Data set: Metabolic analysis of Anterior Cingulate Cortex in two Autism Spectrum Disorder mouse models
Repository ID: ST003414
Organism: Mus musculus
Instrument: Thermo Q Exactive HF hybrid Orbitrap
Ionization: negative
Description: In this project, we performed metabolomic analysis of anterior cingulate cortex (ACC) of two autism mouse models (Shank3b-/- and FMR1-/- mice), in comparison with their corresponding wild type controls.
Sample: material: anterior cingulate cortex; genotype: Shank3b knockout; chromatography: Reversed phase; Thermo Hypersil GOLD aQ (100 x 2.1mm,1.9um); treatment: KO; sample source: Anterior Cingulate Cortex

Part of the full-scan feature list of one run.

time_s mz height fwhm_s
650 235.9097 1.1e5 20
651 255.1608 1.1e5 9
651 236.0431 1.1e5 7
652 223.0290 4.1e5 4
652 213.1503 1.7e5 10
653 160.9392 2.4e5 3
655 202.0913 7.3e5 4
655 236.0968 1.2e5 4
655 115.9163 1.7e5 6
656 115.8981 3.4e5 3
656 116.9066 2.0e5 10
656 177.0927 4.1e5 4
656 1154.5696 1.5e5 6
657 923.4529 1.1e5 6
657 659.3224 1.1e5 3
658 115.9167 1.6e5 7
658 193.0875 1.4e5 5
658 923.6535 1.1e5 5
658 1154.3189 1.2e5 4
658 1155.0702 1.2e5 5
658 116.9512 1.9e5 5
658 160.9719 1.1e5 9
658 236.0381 1.1e5 10
661 115.9446 2.9e5 3
661 115.8993 2.9e5 2
661 187.1345 1.1e5 3
662 115.9165 1.7e5 7
663 367.2134 1.5e5 14
665 222.0779 2.3e5 5
665 160.9726 1.1e5 14
665 116.9312 1.8e5 1
665 1371.1248 1.4e5 5
666 1371.3762 2.1e5 5
666 115.8996 2.8e5 4
666 115.9431 3.2e5 5
666 1371.6253 2.2e5 5
666 1372.1261 1.8e5 5
668 115.9165 1.8e5 9
668 115.8984 3.3e5 6
668 116.9059 2.0e5 6
668 173.1189 1.3e5 11
669 353.2344 3.3e5 4
670 315.1757 5.6e5 4
670 115.9239 4.5e5 2
670 116.9317 2.8e5 2
671 115.9163 1.7e5 8
671 236.0427 1.1e5 7
672 115.9430 3.1e5 3
672 232.9351 1.4e5 201
672 160.9392 2.5e5 7
673 299.0273 2.1e5 4
673 369.2292 7.4e5 5
674 115.8995 2.6e5 2
674 116.9071 1.6e5 4
675 212.0758 5.9e5 6
676 115.9429 3.1e5 2
677 383.2563 3.5e5 4
677 323.2350 3.3e5 5
677 1069.1971 1.6e5 5
678 115.9439 3.2e5 4
678 116.9516 2.0e5 9
678 115.9165 1.8e5 6
678 333.2082 4.7e5 4
678 115.8992 3.2e5 5
678 257.1766 2.1e5 6
678 315.1975 4.1e5 4
678 1069.5310 2.2e5 6
679 641.3153 1.1e5 7
679 641.5159 1.1e5 5
679 283.1924 1.1e5 10
679 1070.1987 1.4e5 7
680 160.9392 2.7e5 12
681 160.9008 1.1e5 5
681 215.1659 2.9e5 4
681 115.9431 3.3e5 4
682 329.2344 2.9e5 6
683 115.9166 1.7e5 8
686 116.9064 2.0e5 6
686 115.9166 1.8e5 10
686 173.0284 1.6e5 164
687 233.1190 1.0e6 4
687 189.1290 5.3e5 4
688 271.2075 3.3e5 4
688 251.1296 2.1e5 4
688 451.1442 1.9e5 3
689 115.9436 3.3e5 4
689 116.9515 2.0e5 17
689 115.9163 1.8e5 4
689 116.9072 1.5e5 2
689 236.0387 1.1e5 20
690 383.2449 2.7e5 3
690 160.9392 2.3e5 3
690 269.0860 1.8e5 4
690 227.1660 1.6e5 7
691 386.2559 1.1e5 10
691 388.2717 2.3e5 12
691 115.8991 3.3e5 3
691 213.1502 1.2e5 5
693 115.9442 3.2e5 3
693 116.9074 1.5e5 2
694 187.1345 4.5e5 4
694 429.2441 1.1e5 8
695 1122.3747 1.9e5 4
695 1402.9695 3.9e5 5
695 1122.7749 1.3e5 4
696 240.1612 6.9e5 15
696 1122.1749 1.8e5 5
696 934.9758 1.2e5 4
696 1402.7209 2.3e5 6
696 115.9164 1.8e5 9
696 1122.5741 1.4e5 6
697 1403.4701 3.8e5 6
697 1121.9742 1.5e5 3
697 115.8980 3.5e5 10
697 251.1659 2.8e5 4
698 160.9392 2.4e5 4
698 1403.7219 2.4e5 5
698 370.0704 1.9e5 4
699 231.9393 2.5e5 152
699 155.1083 1.4e5 7
699 199.1345 1.4e5 4
699 323.1543 1.1e5 4
700 160.9726 1.3e5 20
700 989.9874 1.1e5 2
700 353.2343 4.3e5 6
700 241.1453 3.4e5 17
700 115.9167 1.8e5 9
700 299.0272 1.6e5 4
701 377.2014 3.3e5 14
701 593.1321 1.7e5 4
702 115.9431 3.4e5 11
702 234.8206 1.2e5 60
702 329.1914 5.6e5 4
703 160.9006 1.1e5 10
703 115.8984 3.4e5 2
703 116.9056 2.0e5 12
703 160.8984 1.2e5 22
704 405.2295 3.8e5 5
704 115.9164 1.8e5 5
705 115.9439 3.5e5 4
705 116.9521 2.0e5 5
705 339.2298 1.8e5 5
705 160.9734 1.2e5 4
706 228.9466 2.6e5 137
707 305.0828 1.3e5 5
707 115.8989 3.3e5 3
707 115.9167 1.6e5 6
708 309.0381 1.1e5 43
709 199.8516 3.4e5 107
709 115.8994 3.4e5 2
709 445.1883 3.9e5 5
709 599.3138 1.1e5 6
709 201.1502 1.5e5 3
710 258.8653 1.4e5 65
710 316.7799 7.4e5 49
710 160.9392 2.7e5 7
710 261.8615 1.2e5 45
710 116.9521 2.0e5 7
710 289.0321 1.2e5 57
711 351.2187 7.2e5 7
711 191.0717 2.6e5 41
711 314.7856 1.3e5 40
711 220.1476 5.5e5 4
712 393.1023 3.1e5 4
712 213.1502 1.3e5 6
712 115.9440 3.3e5 7
712 116.9074 1.3e5 3
713 160.9734 1.2e5 8
713 239.1296 5.3e5 4
713 195.1396 5.4e5 3
713 271.1923 1.7e5 6
713 115.8982 3.3e5 3
714 116.9057 2.1e5 5
714 249.1503 1.3e5 4
714 316.2009 1.2e5 4
714 233.1190 2.2e5 3
714 333.2082 4.8e5 4
714 309.1717 1.4e5 4
714 189.1290 1.1e5 4
715 315.1975 4.6e5 4
715 259.8650 1.4e5 48
716 187.1345 1.6e5 9
717 265.0309 3.2e5 92
717 190.0753 1.7e5 30
717 229.1816 1.6e5 4
717 377.2013 6.0e5 4
717 115.9164 2.0e5 12
718 349.2028 2.3e5 5
718 377.2340 1.8e5 5
718 601.3296 1.2e5 7
718 205.9429 3.0e5 226
718 202.9496 1.7e5 118
719 115.9163 2.4e5 4
719 274.8771 2.3e5 47
719 270.2083 2.1e5 4
719 119.9248 2.0e5 154
719 144.0334 1.8e5 106
719 197.0229 1.7e5 74
719 196.0266 1.6e5 58
719 238.0380 1.4e5 63
